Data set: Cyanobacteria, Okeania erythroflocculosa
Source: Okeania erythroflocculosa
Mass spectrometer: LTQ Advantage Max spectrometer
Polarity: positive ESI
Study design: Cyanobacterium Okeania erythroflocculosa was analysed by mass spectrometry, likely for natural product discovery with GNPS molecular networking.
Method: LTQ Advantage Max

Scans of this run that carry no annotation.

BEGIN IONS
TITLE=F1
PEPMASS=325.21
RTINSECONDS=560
147.195 5
155.076 11
187.090 15
189.237 9
213.215 37
218.829 6
234.934 5
245.265 12
252.047 11
253.858 22
255.844 21
260.928 15
267.187 16
271.044 22
275.269 17
277.055 5
289.017 94
293.061 43
297.031 23
307.165 100
310.238 5
311.249 59
END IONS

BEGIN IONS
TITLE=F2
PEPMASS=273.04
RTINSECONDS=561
104.985 6
128.120 2
159.088 3
181.209 6
189.193 19
200.841 3
215.211 8
217.261 7
227.132 25
232.101 2
237.246 10
241.207 3
245.119 14
255.279 100
262.051 7
263.911 33
264.862 15
END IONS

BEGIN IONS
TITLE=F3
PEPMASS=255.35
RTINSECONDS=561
87.957 31
96.904 5
101.935 5
108.848 4
121.055 8
126.930 4
130.124 15
135.172 6
153.051 5
174.977 4
182.078 6
186.086 4
191.128 4
195.122 8
196.178 9
201.140 6
219.238 30
222.915 6
225.224 12
237.045 100
238.262 19
241.251 5
END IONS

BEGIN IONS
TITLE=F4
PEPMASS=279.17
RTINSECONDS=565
115.148 5
135.140 4
142.845 4
144.999 4
148.983 100
167.147 11
187.025 3
201.060 8
203.147 7
208.127 3
219.253 11
221.999 6
222.997 10
229.278 12
237.187 8
247.183 25
250.114 3
250.723 8
257.210 4
261.088 47
262.278 4
263.995 6
END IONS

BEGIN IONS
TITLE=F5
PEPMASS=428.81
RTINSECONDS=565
162.952 11
181.200 23
184.119 20
206.153 19
253.103 13
293.259 100
300.364 31
312.810 13
314.081 15
315.170 38
316.128 78
329.922 14
334.011 5
354.347 28
379.163 36
390.447 5
393.175 10
397.218 90
398.102 15
399.840 28
400.703 38
411.432 19
END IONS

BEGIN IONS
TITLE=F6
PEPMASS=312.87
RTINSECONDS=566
90.968 11
115.151 7
121.102 6
149.032 46
177.096 22
198.969 8
205.023 100
213.044 12
222.227 19
238.257 18
242.963 8
245.051 11
253.094 12
267.031 24
275.285 28
276.297 6
281.808 9
284.695 7
294.237 61
295.295 38
298.895 5
303.931 25
END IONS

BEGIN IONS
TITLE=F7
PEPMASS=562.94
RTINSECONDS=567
271.948 34
347.014 65
385.774 30
404.937 46
416.475 30
427.165 23
434.482 37
446.163 66
449.125 34
456.160 25
462.164 40
464.902 48
474.269 44
475.418 44
486.918 29
506.715 29
529.261 34
530.276 60
531.590 29
533.665 41
544.286 100
545.263 36
END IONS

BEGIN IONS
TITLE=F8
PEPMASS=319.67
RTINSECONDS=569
141.158 20
154.901 11
181.995 10
200.226 11
211.174 33
213.262 9
231.236 10
245.969 15
261.088 16
262.110 16
263.108 15
264.113 14
266.753 15
275.236 8
276.204 8
283.143 12
284.186 9
288.193 22
301.043 100
302.150 62
304.345 10
310.208 15
END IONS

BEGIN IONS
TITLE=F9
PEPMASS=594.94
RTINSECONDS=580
300.848 20
324.220 55
377.407 32
384.142 20
419.376 35
443.277 21
473.840 17
480.575 100
496.964 15
498.538 18
502.102 23
506.001 58
520.189 19
526.306 97
549.337 30
559.580 17
562.171 32
563.496 21
567.770 23
576.224 87
577.400 78
585.538 38
END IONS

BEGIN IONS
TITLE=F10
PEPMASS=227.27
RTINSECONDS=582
80.922 20
95.026 29
96.880 22
107.004 15
109.022 27
111.097 14
121.047 25
135.050 61
138.986 10
149.137 18
151.046 7
159.030 9
169.148 9
177.153 17
180.936 8
185.059 16
191.102 100
195.090 21
198.862 13
209.138 98
213.117 98
214.168 8
END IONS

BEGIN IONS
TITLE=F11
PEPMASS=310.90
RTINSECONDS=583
117.123 7
131.023 7
146.822 12
158.850 9
171.104 9
174.221 7
175.215 15
177.151 11
202.803 9
211.183 7
219.108 7
238.862 9
250.176 9
251.152 13
254.074 15
255.164 8
257.159 18
275.189 100
278.235 18
279.339 31
293.162 34
309.129 17
END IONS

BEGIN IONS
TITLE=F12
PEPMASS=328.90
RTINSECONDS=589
153.093 9
175.110 12
185.116 7
192.876 10
216.908 14
235.168 7
249.203 7
250.909 49
252.861 64
268.781 11
271.143 8
275.337 52
278.271 7
279.288 10
282.775 26
287.242 11
290.925 8
292.910 8
295.956 10
301.215 14
311.028 100
319.755 49
END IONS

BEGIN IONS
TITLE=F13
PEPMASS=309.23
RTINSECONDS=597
120.973 7
173.057 8
195.230 5
203.051 8
241.037 11
244.807 5
247.780 5
249.280 6
251.126 9
255.115 5
273.131 6
277.252 100
280.857 5
285.825 5
291.107 68
292.222 9
292.864 8
294.181 5
296.304 11
298.132 8
300.157 21
307.213 8
END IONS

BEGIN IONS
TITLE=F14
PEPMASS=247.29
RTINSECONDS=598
97.106 2
121.047 6
122.944 5
132.977 3
152.886 4
154.889 2
159.052 5
161.085 8
165.057 3
173.069 6
175.152 2
177.046 6
187.053 13
188.909 2
190.983 11
201.086 8
203.167 100
205.069 3
207.974 10
219.188 8
229.117 65
233.919 2
END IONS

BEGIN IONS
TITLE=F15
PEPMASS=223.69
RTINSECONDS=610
93.125 14
95.036 13
97.025 55
106.973 12
107.957 10
108.878 12
120.954 20
123.055 23
125.014 35
133.044 13
137.144 16
139.065 17
149.017 9
151.152 11
153.054 20
162.997 13
165.185 18
167.985 15
177.124 13
181.205 17
187.210 24
205.066 100
END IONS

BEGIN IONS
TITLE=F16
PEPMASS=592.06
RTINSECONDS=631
325.332 4
527.334 4
568.782 2
573.752 16
574.362 11
577.789 17
578.426 6
582.891 100
583.960 4
END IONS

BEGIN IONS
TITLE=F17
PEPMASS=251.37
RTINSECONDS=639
109.101 4
111.110 4
123.050 8
134.934 4
143.136 4
145.003 4
151.978 9
153.140 15
175.038 8
187.089 9
193.051 4
196.102 3
205.261 17
209.169 4
217.799 4
223.014 8
227.750 100
228.790 11
233.105 46
236.199 8
245.242 18
246.094 3
END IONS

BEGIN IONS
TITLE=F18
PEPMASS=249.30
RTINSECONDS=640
104.994 8
121.037 17
127.073 9
133.034 21
147.143 11
150.989 18
158.918 8
162.989 12
173.213 13
175.075 47
177.049 61
189.162 31
191.009 41
193.143 33
198.995 10
203.023 66
213.231 10
217.216 37
219.175 43
221.250 23
226.739 14
231.169 100
END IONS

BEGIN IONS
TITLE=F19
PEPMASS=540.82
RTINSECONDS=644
241.020 20
269.129 20
329.934 27
368.809 47
392.019 20
402.235 47
404.759 56
418.976 49
427.238 26
456.811 35
471.223 57
481.440 27
483.886 23
485.335 37
494.296 20
495.494 34
498.094 24
507.082 38
508.278 36
522.097 76
523.578 100
531.528 74
END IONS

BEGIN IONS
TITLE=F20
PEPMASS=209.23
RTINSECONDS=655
94.923 4
109.008 25
121.056 6
123.105 4
124.089 6
127.080 100
131.132 5
134.954 5
139.031 17
149.013 7
152.973 3
167.032 25
173.193 2
176.781 2
179.053 4
180.931 9
191.148 40
193.917 2
END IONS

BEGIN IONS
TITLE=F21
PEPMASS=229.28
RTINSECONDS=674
88.997 19
102.950 6
124.986 3
134.903 28
143.099 3
147.100 12
151.086 100
159.081 21
160.836 10
163.109 7
169.213 9
173.151 51
183.172 22
184.045 18
185.216 3
187.012 41
195.047 7
202.174 13
204.916 9
211.136 75
226.282 19
END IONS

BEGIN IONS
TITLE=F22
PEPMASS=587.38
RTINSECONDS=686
275.079 56
276.115 6
277.144 100
278.123 6
333.197 3
335.329 5
489.321 52
490.351 9
495.366 15
496.344 4
517.285 39
518.285 6
569.345 9
570.375 3
END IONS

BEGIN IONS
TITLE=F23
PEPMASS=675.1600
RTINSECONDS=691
352.041 4
419.219 23
420.118 57
437.115 10
447.205 58
448.168 67
464.475 4
465.142 34
488.099 6
516.064 11
533.097 30
544.487 6
545.129 15
562.220 50
578.149 4
629.211 4
630.330 8
647.283 100
657.209 25
658.236 55
END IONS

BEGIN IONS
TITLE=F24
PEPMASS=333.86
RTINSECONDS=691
177.114 5
221.222 6
223.197 6
225.024 9
227.080 9
236.056 12
238.057 35
240.095 7
246.021 8
253.126 85
254.884 100
256.193 14
265.871 6
275.048 10
287.047 4
301.164 5
310.342 4
315.237 19
316.293 27
319.007 84
320.089 12
325.222 9
END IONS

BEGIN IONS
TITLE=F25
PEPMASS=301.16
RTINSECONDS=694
108.943 21
120.996 25
130.998 13
135.061 12
137.169 23
146.975 18
160.948 19
164.966 31
173.104 14
189.020 19
202.972 94
215.025 17
219.242 17
227.177 46
227.886 34
232.939 28
243.260 36
245.055 73
255.178 93
269.340 52
283.151 100
283.857 17
END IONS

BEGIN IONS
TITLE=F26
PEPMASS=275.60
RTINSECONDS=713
105.101 26
119.045 32
133.016 51
144.981 46
146.921 59
157.101 26
159.115 86
161.067 61
169.083 16
171.182 17
173.159 67
175.167 16
183.167 18
187.042 34
191.221 16
197.082 29
211.230 17
215.269 26
229.150 34
233.173 17
239.114 68
257.175 100
END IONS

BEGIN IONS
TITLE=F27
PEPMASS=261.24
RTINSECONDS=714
85.021 40
105.102 5
108.980 7
112.972 27
115.065 8
135.062 5
145.052 11
147.169 52
149.169 8
161.100 16
167.109 6
169.112 6
183.192 7
187.032 12
190.968 6
201.187 26
203.159 25
204.984 10
215.163 27
225.200 25
232.757 5
243.174 100
END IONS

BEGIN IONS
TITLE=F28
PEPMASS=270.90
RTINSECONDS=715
88.062 83
99.020 26
101.973 15
111.047 7
112.122 10
115.049 23
126.040 10
130.965 40
132.089 11
133.055 94
142.150 51
157.047 34
167.086 12
183.118 40
191.031 25
198.947 13
214.870 23
226.987 100
235.222 41
238.937 15
242.961 36
254.162 31
END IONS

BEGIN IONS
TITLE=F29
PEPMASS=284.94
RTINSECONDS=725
88.112 6
109.084 7
120.982 14
159.062 4
177.145 32
207.180 4
215.074 5
217.235 5
218.973 11
223.011 16
229.148 14
235.113 16
237.006 30
239.189 8
249.205 22
252.000 5
252.946 28
257.061 6
267.137 100
275.254 8
276.297 6
282.954 9
END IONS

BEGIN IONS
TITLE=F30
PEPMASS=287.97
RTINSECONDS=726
99.137 39
105.893 17
109.038 38
120.946 45
132.146 90
173.907 26
175.064 35
176.186 33
177.009 42
189.071 24
193.899 59
198.939 39
204.255 100
214.212 55
223.236 16
229.234 45
232.272 45
258.144 82
259.956 69
270.256 43
271.259 41
282.226 49
END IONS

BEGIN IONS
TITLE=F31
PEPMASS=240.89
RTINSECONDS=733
95.095 4
99.095 3
113.127 3
123.093 16
133.121 10
134.921 4
143.020 3
153.018 2
162.046 3
163.931 4
168.809 7
184.090 3
191.233 8
199.225 12
205.232 14
209.184 19
210.972 9
212.173 2
213.148 18
222.149 4
223.051 100
239.143 5
END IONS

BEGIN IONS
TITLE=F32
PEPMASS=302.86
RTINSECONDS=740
107.133 17
109.120 20
119.133 17
126.996 57
163.153 41
174.887 18
199.247 55
203.006 43
206.948 47
209.049 100
213.171 26
215.049 48
217.150 20
225.277 34
229.075 39
233.265 49
233.977 23
243.239 63
245.164 18
257.082 43
260.062 34
270.309 23
END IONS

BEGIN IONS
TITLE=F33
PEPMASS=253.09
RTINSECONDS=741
109.005 3
111.113 3
122.929 5
135.109 2
137.049 7
138.984 3
143.096 3
147.122 4
151.106 5
160.978 5
165.135 2
177.145 4
179.148 5
181.138 4
183.160 6
195.186 10
209.094 2
217.229 49
225.175 65
235.096 100
END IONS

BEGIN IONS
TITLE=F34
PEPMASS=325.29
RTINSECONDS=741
95.040 11
109.019 6
157.115 9
188.881 18
190.109 12
198.808 9
203.217 8
207.166 8
210.919 15
255.968 10
264.180 12
265.228 21
275.225 27
284.157 7
289.264 9
293.224 52
306.941 100
310.080 45
319.013 22
323.179 14
END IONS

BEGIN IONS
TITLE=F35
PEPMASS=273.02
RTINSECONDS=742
98.932 6
145.069 9
161.185 13
171.162 9
172.959 6
174.962 11
191.154 12
195.118 9
200.033 8
209.222 18
211.070 28
213.053 6
215.016 14
220.977 5
224.991 6
230.236 8
235.277 8
237.057 18
255.307 100
258.802 5
263.858 5
264.910 5
END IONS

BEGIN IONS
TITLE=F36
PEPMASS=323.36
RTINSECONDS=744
146.876 6
177.041 3
189.099 6
194.808 2
202.999 5
214.045 2
216.899 3
227.122 3
251.019 6
253.225 2
264.280 14
279.242 8
281.761 7
291.282 20
295.067 15
295.953 8
301.905 4
304.952 41
305.897 4
313.885 100
315.164 35
END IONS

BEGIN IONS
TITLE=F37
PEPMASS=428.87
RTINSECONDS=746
237.162 8
255.951 7
258.213 12
275.102 10
278.315 11
293.208 100
301.185 13
303.671 34
309.706 12
313.340 7
315.906 23
316.893 36
322.074 8
357.971 8
373.025 13
384.001 38
385.034 23
399.465 10
406.216 9
411.155 34
417.667 33
419.920 25
END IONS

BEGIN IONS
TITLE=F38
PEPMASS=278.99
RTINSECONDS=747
142.862 100
149.114 24
161.115 3
164.832 4
177.053 2
221.143 2
243.102 3
247.151 4
261.086 38
264.126 3
266.847 3
END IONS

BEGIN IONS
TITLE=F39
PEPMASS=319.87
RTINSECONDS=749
126.147 13
166.213 11
183.166 11
184.032 14
191.182 15
211.160 13
231.265 39
242.121 11
248.920 28
251.063 34
252.194 14
264.281 65
267.084 9
274.806 19
277.071 20
281.248 13
283.191 21
284.346 34
287.317 40
288.087 13
300.924 100
302.120 39
END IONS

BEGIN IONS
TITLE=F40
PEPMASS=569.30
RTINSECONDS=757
259.142 3
275.184 6
277.159 6
335.254 6
339.315 2
375.341 4
407.341 3
409.260 41
410.453 6
441.254 46
442.278 9
451.257 16
452.440 5
471.310 59
472.253 18
481.480 3
499.334 100
500.262 17
509.337 16
510.458 6
551.271 9
552.387 3
END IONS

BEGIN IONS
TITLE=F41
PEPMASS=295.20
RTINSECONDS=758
158.956 100
234.240 3
263.184 17
277.249 18
286.325 10
END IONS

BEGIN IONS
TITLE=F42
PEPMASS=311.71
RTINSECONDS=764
109.051 8
120.995 15
175.146 11
177.036 7
181.143 10
252.832 8
255.070 24
264.971 14
275.284 100
276.313 24
279.184 35
280.309 26
287.862 9
289.204 22
292.246 10
293.246 88
294.218 27
294.907 14
295.968 14
302.835 37
304.795 8
309.683 14
END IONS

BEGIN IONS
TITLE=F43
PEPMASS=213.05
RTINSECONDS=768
95.048 4
111.009 3
140.952 3
143.110 6
150.981 4
152.844 3
156.193 2
157.148 3
163.161 100
166.855 2
171.182 12
183.234 8
185.017 13
195.025 51
198.987 5
200.867 5
204.074 5
END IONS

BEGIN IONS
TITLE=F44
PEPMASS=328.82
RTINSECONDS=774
171.062 11
176.961 19
187.041 7
201.168 11
217.121 8
218.903 7
241.036 7
250.745 62
251.793 8
252.778 100
268.106 6
269.246 23
271.112 29
272.887 9
285.312 19
291.083 24
293.344 13
294.014 7
301.150 13
311.070 74
311.799 10
328.815 7
END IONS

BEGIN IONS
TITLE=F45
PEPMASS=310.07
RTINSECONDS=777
91.091 7
133.017 9
150.871 11
170.205 8
190.893 7
199.053 18
216.947 15
239.038 9
240.082 19
241.910 37
249.259 17
253.028 14
263.100 12
265.054 13
266.132 6
278.340 100
281.949 8
282.742 21
292.244 38
293.196 13
300.808 10
304.319 20
END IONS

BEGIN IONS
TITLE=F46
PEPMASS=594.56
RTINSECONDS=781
303.150 35
325.207 46
326.403 23
401.399 31
424.697 54
433.225 18
440.086 100
453.248 29
454.439 47
455.342 47
456.527 27
459.299 92
464.881 25
475.324 20
480.144 43
481.507 37
544.204 20
559.878 28
562.273 22
576.096 27
577.301 31
577.949 42
END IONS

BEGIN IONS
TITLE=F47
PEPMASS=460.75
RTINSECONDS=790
156.195 20
175.055 35
259.269 17
310.704 18
314.275 68
315.199 34
319.016 24
321.386 24
323.051 35
334.310 58
387.924 21
397.141 20
399.236 16
401.401 100
411.465 17
415.368 24
416.446 47
425.444 40
432.355 17
442.179 44
443.364 50
444.500 19
END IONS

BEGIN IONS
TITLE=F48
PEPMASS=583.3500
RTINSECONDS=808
297.206 3
315.210 2
423.337 19
424.187 6
433.080 3
435.231 3
439.310 4
465.291 5
483.295 13
484.279 4
485.341 72
486.355 10
509.458 3
513.255 100
514.417 24
523.316 3
553.349 59
554.443 14
565.390 3
END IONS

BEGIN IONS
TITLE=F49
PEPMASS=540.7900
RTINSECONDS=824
229.261 39
244.962 27
303.953 100
325.307 31
404.973 36
405.759 25
420.138 38
424.654 31
426.140 28
427.145 38
442.283 16
443.423 17
454.048 24
454.828 25
479.734 16
485.734 16
503.870 31
507.436 23
508.170 18
522.460 78
523.555 43
531.449 53
END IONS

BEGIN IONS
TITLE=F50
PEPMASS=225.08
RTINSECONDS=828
68.920 8
81.014 46
83.023 7
84.919 12
95.025 93
97.048 8
98.952 8
100.073 100
104.919 8
109.130 42
111.007 16
112.935 9
123.018 21
136.884 12
147.003 12
151.085 24
155.148 32
165.089 6
168.965 88
189.058 12
196.781 8
207.077 58
END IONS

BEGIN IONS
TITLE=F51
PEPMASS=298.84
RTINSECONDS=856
110.900 12
128.999 11
145.093 12
169.140 19
183.099 21
184.784 36
194.944 16
198.852 13
215.054 13
217.233 23
225.188 33
239.130 26
243.192 29
253.208 27
256.094 13
256.897 41
262.731 24
267.253 17
276.019 23
281.294 100
291.699 17
296.150 16
END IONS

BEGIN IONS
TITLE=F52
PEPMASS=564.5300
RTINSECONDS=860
226.807 15
293.245 51
294.310 100
334.057 15
349.307 24
372.459 8
397.827 27
399.112 11
428.698 14
447.277 37
450.329 10
467.369 22
470.752 11
501.207 22
505.127 16
516.430 44
529.436 9
531.204 10
532.294 11
533.468 14
534.263 26
546.651 69
END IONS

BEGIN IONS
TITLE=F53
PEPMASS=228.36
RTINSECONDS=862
69.976 18
71.026 2
84.913 3
88.018 100
89.014 2
102.006 18
105.008 2
151.092 2
175.216 2
184.138 3
210.153 14
END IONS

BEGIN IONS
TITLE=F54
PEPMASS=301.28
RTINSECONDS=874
107.111 8
124.898 15
131.009 6
134.998 6
143.022 20
160.901 7
199.223 9
203.087 13
215.133 15
231.127 10
240.058 27
243.201 11
245.149 18
250.776 7
254.979 35
258.902 8
261.281 6
269.116 100
283.126 58
284.116 9
285.765 10
292.216 18
END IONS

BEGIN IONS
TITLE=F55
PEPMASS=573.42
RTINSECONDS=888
198.991 12
211.019 2
228.971 3
253.075 6
270.964 100
272.049 5
289.126 5
345.071 37
346.067 2
555.157 10
556.126 2
END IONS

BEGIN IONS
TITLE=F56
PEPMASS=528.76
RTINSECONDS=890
257.262 29
339.116 28
345.225 31
356.348 18
359.360 11
364.264 10
415.197 100
420.995 16
450.147 9
453.154 17
464.779 10
472.766 25
479.001 11
484.291 12
485.053 7
490.670 23
496.034 16
499.996 27
503.854 39
510.664 40
511.465 56
514.562 20
END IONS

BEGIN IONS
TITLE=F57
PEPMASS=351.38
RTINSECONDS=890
156.884 9
175.035 5
183.168 7
191.234 6
221.741 8
240.124 6
240.951 11
249.146 6
253.153 10
254.781 8
259.081 8
274.204 5
275.280 30
279.243 5
292.196 6
292.961 40
309.176 8
315.246 100
320.231 7
328.278 6
333.199 14
338.326 7
END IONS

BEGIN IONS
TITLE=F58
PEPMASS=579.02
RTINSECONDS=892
243.169 3
261.194 19
335.288 9
353.163 44
507.392 4
525.210 2
543.320 6
561.224 100
END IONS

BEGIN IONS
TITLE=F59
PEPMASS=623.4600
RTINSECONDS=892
198.928 10
211.017 2
229.112 3
241.045 4
252.996 4
270.982 100
272.067 7
289.026 6
345.042 47
346.171 4
515.134 4
567.272 5
603.191 2
605.317 11
END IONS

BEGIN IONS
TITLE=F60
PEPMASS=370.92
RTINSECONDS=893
145.103 13
164.084 22
173.163 20
240.130 88
259.039 81
268.329 23
273.113 67
275.138 100
276.219 16
299.196 35
311.298 35
313.213 12
316.190 27
317.224 40
334.347 23
338.968 11
352.052 36
353.348 50
355.171 16
356.375 18
359.725 15
361.949 25
END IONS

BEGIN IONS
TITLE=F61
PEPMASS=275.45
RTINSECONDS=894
104.977 14
119.059 28
130.963 16
133.115 28
135.040 10
145.186 18
147.021 28
149.184 9
157.026 18
159.105 55
161.194 36
173.142 52
183.143 17
187.196 13
191.104 9
197.252 13
211.068 8
215.116 19
217.206 9
229.139 10
239.198 56
257.233 100
END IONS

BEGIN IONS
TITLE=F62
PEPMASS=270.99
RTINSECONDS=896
88.122 19
88.968 14
97.084 6
125.028 24
129.157 8
135.040 5
142.947 8
147.063 12
169.029 32
181.052 13
199.111 7
211.234 81
212.827 35
225.088 54
226.258 48
229.230 59
238.986 17
240.246 22
253.165 100
254.007 28
256.071 78
END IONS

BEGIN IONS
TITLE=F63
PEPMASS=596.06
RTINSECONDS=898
193.173 11
335.415 12
344.932 15
351.290 10
353.173 24
365.442 16
369.153 12
396.038 20
409.134 12
448.358 9
495.352 28
497.146 10
505.971 17
508.108 9
535.244 9
536.308 20
537.070 17
561.219 100
572.094 17
577.246 61
578.385 25
579.292 48
END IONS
